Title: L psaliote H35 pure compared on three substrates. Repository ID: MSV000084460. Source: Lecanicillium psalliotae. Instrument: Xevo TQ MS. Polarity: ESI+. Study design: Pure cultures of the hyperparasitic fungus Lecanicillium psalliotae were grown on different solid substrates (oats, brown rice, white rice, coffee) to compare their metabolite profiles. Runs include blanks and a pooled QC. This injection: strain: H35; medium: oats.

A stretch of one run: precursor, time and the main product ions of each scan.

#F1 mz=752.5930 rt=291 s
strong (>30%): 134.0603
medium (5-30%): 135.0642 152.0710 585.3788 603.3863
weak (<5%): 116.0496 294.2768

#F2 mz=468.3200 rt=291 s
strong (>30%): 236.1496 452.3368 453.3391
medium (5-30%): 237.1501
weak (<5%): 144.1011

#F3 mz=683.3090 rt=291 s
strong (>30%): 683.3066
medium (5-30%): 392.2508
weak (<5%): 295.1960 393.2401 393.2596 514.1414 664.2758 666.3854

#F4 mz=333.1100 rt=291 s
strong (>30%): 276.9669 293.0850 294.2729 295.1425 295.2856 331.1452
medium (5-30%): 235.9394 263.1806 292.0547 292.1130 293.1914 294.2890 295.0885 305.1225 317.1854 318.2467 329.1180 331.1294

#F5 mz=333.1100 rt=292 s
strong (>30%): 233.0841 276.9659 294.2790 295.1424 331.1375
medium (5-30%): 95.0850 144.1013 173.1304 211.1440 235.9380 251.0736 261.0615 261.2241 293.0446 293.0806 317.1660 318.2361 318.2835

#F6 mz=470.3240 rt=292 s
strong (>30%): 236.1497 452.3372
medium (5-30%): 237.1524 453.3401
weak (<5%): 184.0735 454.3421

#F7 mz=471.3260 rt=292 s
strong (>30%): 236.1494 452.3369 453.3402
medium (5-30%): 237.1528 454.3423
weak (<5%): 144.1021

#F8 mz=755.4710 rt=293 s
strong (>30%): 134.0606
medium (5-30%): 135.0645 152.0709
weak (<5%): 586.3859 603.3914

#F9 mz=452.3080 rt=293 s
strong (>30%): 144.1019 393.2622 412.2455 415.2910
medium (5-30%): 145.1045 162.1114 200.1276 365.2728 371.0745 371.0937 394.2579 408.3488 413.2335 413.2585 416.2931 433.3095 436.2451 437.2633

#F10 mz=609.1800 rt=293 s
strong (>30%): 609.1856
medium (5-30%): 399.1924 495.2054 590.3567 591.1845
weak (<5%): 388.1188 398.1846 403.1363 550.1950 564.1735 571.2827 576.3007 581.1932 591.2332 591.2932 591.3544 591.3871 592.1771

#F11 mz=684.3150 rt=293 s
strong (>30%): 684.3110
weak (<5%): 374.2871

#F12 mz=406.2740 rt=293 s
strong (>30%): 349.2909 365.1322 389.2761 390.1175 406.2716
medium (5-30%): 265.1600 283.1704 328.2613 332.1404 337.2160 362.1206 362.1566 367.1282 377.1129 377.1451 387.2678 390.2969 391.3013

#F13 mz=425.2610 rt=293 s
strong (>30%): 265.1584 266.1628 279.1154 351.1593 365.2662 407.2929 408.2969 409.3013 410.3079
medium (5-30%): 173.1248 175.1512 229.1653 251.1059 311.1954 365.2846 383.1829 406.2790 408.2607

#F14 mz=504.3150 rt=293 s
strong (>30%): 247.1771 413.3151 450.3401 463.2749 463.2974 464.1644 465.3062 466.2142 468.3483 486.2474 486.3228 486.3536 487.3464
medium (5-30%): 216.1207 411.2367 464.2704 485.2996 488.1826

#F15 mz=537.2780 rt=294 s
strong (>30%): 95.0501 152.0720 166.0864 246.1496 355.1640 406.2014 408.2181 423.2281 424.2132 452.2097 481.2327 497.2791 502.2583 519.2870 520.2651 520.2979 521.2819 537.2743

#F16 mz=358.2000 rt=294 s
strong (>30%): 264.2673 282.2789 300.2905 324.2890 340.2258 342.3045
medium (5-30%): 211.0500 265.2690 279.1069 283.2856 301.2837 330.2454 341.0195 341.2227 342.2871 343.3037 355.2192 356.2243

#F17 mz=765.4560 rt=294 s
strong (>30%): 253.1943 747.3497 765.4584
medium (5-30%): 71.0481 85.0307 143.0851 157.1003 211.1492 229.1964 254.1971 271.2045 373.1894 375.1790 379.2960 579.3095 583.2291 733.3463 748.3536

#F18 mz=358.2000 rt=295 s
strong (>30%): 264.2677 282.2786 300.2892 324.2880 342.3000
medium (5-30%): 265.2545 265.2743 283.2813 301.2903 343.3011 355.2137
weak (<5%): 95.0868 211.0551

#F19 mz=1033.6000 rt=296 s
strong (>30%): 1031.5342

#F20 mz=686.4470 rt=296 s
strong (>30%): 326.1901 371.1845 373.1873
medium (5-30%): 270.1277 284.1431 298.1571 327.1928 353.1771 370.1898 372.1905 543.2974 544.3003 686.4532
weak (<5%): 228.0449 336.1750

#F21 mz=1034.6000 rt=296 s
strong (>30%): 1032.5380

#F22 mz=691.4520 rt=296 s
strong (>30%): 373.1831 374.1915 375.1840
medium (5-30%): 371.1723 372.1797 376.1848 377.1843

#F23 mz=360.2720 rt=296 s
strong (>30%): 257.0079 282.2753 289.0365 342.2985

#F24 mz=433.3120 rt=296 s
strong (>30%): 353.1774 392.1842
medium (5-30%): 142.0483 178.0671 315.2321 349.1795 351.1627 351.1829 352.1781 352.9898 354.1804 355.2165 361.1651 391.1857 393.1917 401.3098 402.3246 418.3069

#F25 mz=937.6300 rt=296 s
strong (>30%): 332.3167 341.2729 565.3856
medium (5-30%): 113.0631 114.0571 131.0815 226.1215 243.1380 253.1927 355.1896 355.2099 373.2156 392.1524 807.4990 807.5446 825.5269 826.5424 920.5695

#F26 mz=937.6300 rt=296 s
strong (>30%): 113.0576 131.0844 243.1396 314.3054 332.3144 333.3198 341.2777 373.2152 392.1844 565.3837 566.3943 807.5117
medium (5-30%): 355.1911 631.2911 826.5256 829.3998 919.5602 920.5739

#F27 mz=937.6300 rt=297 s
strong (>30%): 131.0833 275.9970 332.3165 341.2759 355.1948 453.0881 565.3706 565.3909 807.5137
medium (5-30%): 481.2236 485.2414 508.2328 542.0828 566.4022 644.2423 700.4035 922.4418 922.5082

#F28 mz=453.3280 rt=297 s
strong (>30%): 144.1012 436.3545

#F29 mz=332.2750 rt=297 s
strong (>30%): 296.2948 314.3059
medium (5-30%): 266.2830 276.9684 278.2809 279.2706 284.2965 289.0611 297.2951 315.3110
weak (<5%): 95.0856 291.1014 318.2811

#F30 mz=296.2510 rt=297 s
strong (>30%): 189.8668 215.8879 251.1178 254.2840 266.2798 268.3009 278.2810 278.2934 279.1133 279.2612 279.2852 280.1189 281.0486 281.1430
medium (5-30%): 195.0601 213.8816 223.0831 269.1373

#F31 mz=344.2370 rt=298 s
strong (>30%): 305.2663 344.2343
medium (5-30%): 121.0668 172.8558 187.1078 228.0925 262.8527 282.2790 293.1117 300.2902 303.1011 303.2322 303.2487 304.2701 305.0223 306.0810 306.2693 326.2772

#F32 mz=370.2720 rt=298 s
strong (>30%): 261.1477 330.1288 331.1381 332.1423 333.1519 353.2502 355.0771
medium (5-30%): 266.9949 284.1210 326.3011 328.1179 329.1346 329.1604 332.1656 343.2729 353.2099 355.2174 356.0714

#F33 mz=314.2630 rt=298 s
strong (>30%): 121.0648 157.0963 187.0905 191.1383 227.1059 235.9811 257.0963 257.1163 271.1737 272.0765 275.0735 282.2793 294.1589 295.1367 295.2766 296.2875 298.1841 300.0558

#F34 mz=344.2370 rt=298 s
strong (>30%): 172.8614 174.8807 201.8965 213.1294 219.8652 230.1232 261.1243 274.1415 282.2822 284.2956 301.0604 302.0757 303.0540 303.1029 303.2498 325.2533 328.2895 329.2271

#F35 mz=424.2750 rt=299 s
strong (>30%): 124.0405 396.3082 405.2766 407.2921 408.3028
medium (5-30%): 145.1003 409.3064

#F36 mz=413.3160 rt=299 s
strong (>30%): 371.1799 373.1889 375.1838
medium (5-30%): 158.0919 253.1969 271.2074 335.1673 353.1415 353.1683 353.1850 354.1781 354.3015 372.1842 374.1886 376.1877 396.3234 397.3235
weak (<5%): 175.1199

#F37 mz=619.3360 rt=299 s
strong (>30%): 315.2262 372.2390 427.1629 428.1689 462.1521 475.2648 476.2650 493.2715 601.3329 602.3380 619.3320
medium (5-30%): 162.0218 347.2039 365.2136 461.1541 463.1487 494.2797 528.1740

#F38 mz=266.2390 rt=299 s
strong (>30%): 83.0856 121.1051 183.1198 184.0007 195.1157 207.1103 209.1295 221.1330 223.0944 223.1463 224.1187 224.1625 225.1698 227.0392 234.1367 249.1570 251.1425 251.1787

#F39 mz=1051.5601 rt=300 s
strong (>30%): 573.2571 575.2567 735.3097
medium (5-30%): 411.2034 461.1187 574.2526 574.2772 734.2450 736.2933 736.3238 737.3054 738.3083 921.4288 923.4305
weak (<5%): 311.0270 412.2005 429.2168 593.2116

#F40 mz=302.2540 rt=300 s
strong (>30%): 284.2953
medium (5-30%): 258.1419 263.0702 265.0813 266.2847 283.1793 283.2791 285.2979
weak (<5%): 199.1271 223.1036 240.1228 254.2836 255.1802

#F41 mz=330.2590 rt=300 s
strong (>30%): 251.0719 283.2826
medium (5-30%): 74.0635 109.1036 204.1256 233.1271 237.1048 249.0576 249.0782 252.0714 255.1146 282.2748 284.2863 288.0715 291.1024 294.2744 311.2784 312.2861

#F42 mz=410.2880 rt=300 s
strong (>30%): 353.1762 371.1849 373.1877
medium (5-30%): 224.0508 335.1674 338.1475 351.1636 352.1891 353.1358 354.1767 366.1863 369.2200 370.1895 372.1793 372.1979
weak (<5%): 110.0609 352.1708 396.3239

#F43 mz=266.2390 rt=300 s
strong (>30%): 209.1329 251.1776
medium (5-30%): 81.0732 170.9942 195.1168 197.1346 204.0533 207.1052 213.1643 223.1146 225.1279 226.0445 248.1396 251.1523

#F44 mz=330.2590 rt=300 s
strong (>30%): 251.0724 283.2830
medium (5-30%): 237.1082 249.0530 249.0763 249.1151 251.1302 252.0774 283.3050 284.2855 289.0861 291.1017 291.1167 293.0860 311.2796 312.2842
weak (<5%): 292.1012 293.1230

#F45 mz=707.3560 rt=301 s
strong (>30%): 573.2568 574.2595 575.2517
medium (5-30%): 245.2256 263.2377 311.0254 335.1673 337.2740 338.2750 409.2051 411.2030 412.2088 413.2004 571.2524 576.2553 577.2505
weak (<5%): 246.2295 414.2097

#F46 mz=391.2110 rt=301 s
strong (>30%): 349.1466 350.1507
medium (5-30%): 248.1588 249.1655 313.0236 317.2088 351.1570 352.1721 353.1788 373.2932 375.2626

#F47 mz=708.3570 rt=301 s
strong (>30%): 573.2569 574.2586 575.2536
medium (5-30%): 245.2261 263.2361 311.0263 337.2729 338.2753 411.2036 412.2095 413.2042 576.2551 577.2520
weak (<5%): 246.2307 309.0120 335.1646 337.1679 414.2048

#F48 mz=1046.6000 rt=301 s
strong (>30%): 337.2733 573.2568 575.2540 735.3087
medium (5-30%): 245.2261 263.2364 264.2405 335.1657 368.1583 411.2022 412.2075 571.2561 572.2591 574.2590 576.2554 733.3054 736.3133 737.3079

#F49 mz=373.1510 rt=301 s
strong (>30%): 333.1540 335.1667
medium (5-30%): 334.1579 336.1698
weak (<5%): 331.1328 332.1409

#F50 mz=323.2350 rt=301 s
strong (>30%): 234.1149 264.1287 266.1215 275.1285 285.0980
medium (5-30%): 235.1210 243.8824 245.1163 257.1186 266.1368 275.1051 281.0491 282.0500 282.2189 284.2933 287.1254 288.1337 305.1429

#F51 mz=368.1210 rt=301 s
strong (>30%): 328.1516 329.1569 329.2110 331.1755 351.1813
medium (5-30%): 173.9690 195.0428 261.1504 286.1053 326.9613 327.1862 329.1281 330.1241 330.1461 331.1285 331.1422 335.1610 335.1782

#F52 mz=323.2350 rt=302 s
strong (>30%): 234.1161 245.1175 264.1262 275.1270 287.1256
medium (5-30%): 215.1077 235.1143 235.1241 236.1213 252.1285 257.1233 265.1319 266.1255 276.1307 281.0526 283.0499 284.2881 285.1017

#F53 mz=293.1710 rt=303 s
strong (>30%): 91.0539 195.0559 196.9493 207.1275 237.1279 250.1901 251.1186 254.2838 277.2128 279.1130
medium (5-30%): 81.0703 86.0577 213.8843 253.2038 269.1182 274.2153 276.1228 276.2775

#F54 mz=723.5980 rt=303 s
strong (>30%): 340.3211
medium (5-30%): 102.0910 253.1953 271.2036 285.1344 302.1974 341.3240 540.4217 705.4330
weak (<5%): 254.1944 283.2642

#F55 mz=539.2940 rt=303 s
strong (>30%): 329.1854 382.2352 383.2356 408.2169 425.2418 426.2318 504.2743 521.2996 522.2870
medium (5-30%): 180.1014 246.1502 264.1591 286.1795 340.3186 342.2060 427.2296 505.2775 523.2951

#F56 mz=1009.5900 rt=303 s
strong (>30%): 337.2749 1007.5382

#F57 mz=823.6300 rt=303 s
strong (>30%): 284.1829 340.3212 480.3685 498.3761 623.4973 725.4584
medium (5-30%): 202.1065 236.1497 337.2709 341.3279 367.3528 471.1499 624.4927 691.5551 705.5737 708.4155 726.4724 783.5048

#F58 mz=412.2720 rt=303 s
strong (>30%): 202.1086 245.2292 263.2354 283.2597 312.2549 312.7551 324.0947 337.2756 340.3188
medium (5-30%): 123.1182 147.1185 271.2036 324.2071 341.2456 341.3225 355.2855 372.1732 373.1897

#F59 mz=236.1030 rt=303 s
strong (>30%): 152.9041 193.9293 195.9292
medium (5-30%): 122.9341 134.8940 172.9117 175.9143 175.9258 177.9173 195.0878 195.9442 196.9816 197.1274 197.9247 221.0978 221.1128 222.0863 236.1032

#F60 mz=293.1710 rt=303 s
strong (>30%): 86.0605 154.8994 182.1630 195.0578 197.1309 223.1174 250.1916 251.1090 251.1245 253.1605 254.2919 264.2704 276.2137 276.2648 277.1932 277.2144 278.2783 279.1104

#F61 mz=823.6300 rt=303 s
strong (>30%): 340.3206 498.3822 623.4984 725.4541
medium (5-30%): 131.0756 202.1065 284.1860 320.2002 337.2778 341.3266 471.1596 480.3723 498.2418 499.3836 624.4958 782.5046 806.3539 806.3914

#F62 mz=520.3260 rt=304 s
strong (>30%): 184.0779
medium (5-30%): 86.0970 125.0004 184.1926 185.0769 502.3292

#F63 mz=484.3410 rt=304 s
strong (>30%): 236.1496 466.3528
medium (5-30%): 237.1526 467.3556 468.3570

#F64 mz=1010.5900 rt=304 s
strong (>30%): 184.0738 337.2721 473.1559 1008.5360
medium (5-30%): 104.1031 520.3402

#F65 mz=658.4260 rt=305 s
strong (>30%): 185.0973 186.1032 614.4351 615.4369 658.4222
medium (5-30%): 230.0952 351.1765 528.3688 596.4257 597.4279 616.4403 640.4315
weak (<5%): 127.0321 352.1949 526.3593 529.3656 640.4028 641.4174

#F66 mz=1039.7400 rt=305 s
strong (>30%): 184.0734 520.3394
medium (5-30%): 185.0771 502.3290 521.3411
weak (<5%): 86.0969

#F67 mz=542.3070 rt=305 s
strong (>30%): 483.2478
medium (5-30%): 146.9816 337.2736 359.2600 484.2513
weak (<5%): 485.2551

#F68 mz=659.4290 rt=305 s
strong (>30%): 185.0981 186.1055 528.3748 614.4379 615.4310 659.4209
medium (5-30%): 176.9667 230.0923 337.2726 351.1773 353.1854 362.1460 528.3517 529.3729 544.3646 596.4232 614.4120 616.4390

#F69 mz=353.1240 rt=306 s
strong (>30%): 156.9788 170.9941 172.9918 185.0113 197.0474 225.0465 239.0560 281.1016 334.1522
medium (5-30%): 112.9892 124.9894 158.9748 183.0300 187.0064 199.0225 211.0638 241.0505 335.1561

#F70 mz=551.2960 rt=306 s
strong (>30%): 140.1072 166.0861 276.1573 278.1751 354.2058 356.2227 369.1822 422.2308 438.2298 439.2569 448.2119 458.3044 466.2227 516.2742 533.2982 534.2835 535.2896 551.3021

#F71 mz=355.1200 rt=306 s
strong (>30%): 172.9892 187.0077 241.0532 245.2260 283.0959 283.2647 286.1396 286.2012 355.1252
medium (5-30%): 126.9869 158.9755 185.0246 199.0420 213.0246 227.0445 239.0558 340.3102 340.3277

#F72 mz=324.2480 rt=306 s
strong (>30%): 215.0235 267.0040 268.9766 282.1625 283.0542 283.1576 285.1058 286.1017 286.2690 287.0754 307.2618
medium (5-30%): 213.1630 245.2247 264.1281 266.9900 282.0530 300.1532 307.2055

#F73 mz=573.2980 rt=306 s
strong (>30%): 474.1168 547.2057 557.1921 558.1981
medium (5-30%): 253.1976 336.1748 373.2113 453.1702 483.3392 514.1291 527.2094 528.2170 547.2478 547.3515 548.2075 555.3074 557.3378 558.3625

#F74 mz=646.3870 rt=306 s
strong (>30%): 646.3914
medium (5-30%): 229.1188 230.1677 278.0960 351.1513 351.1724 364.2816 439.3668 521.3376 605.0972 610.3602 612.4357 615.3970 628.3524 628.3877 631.3561 631.3835 644.4244
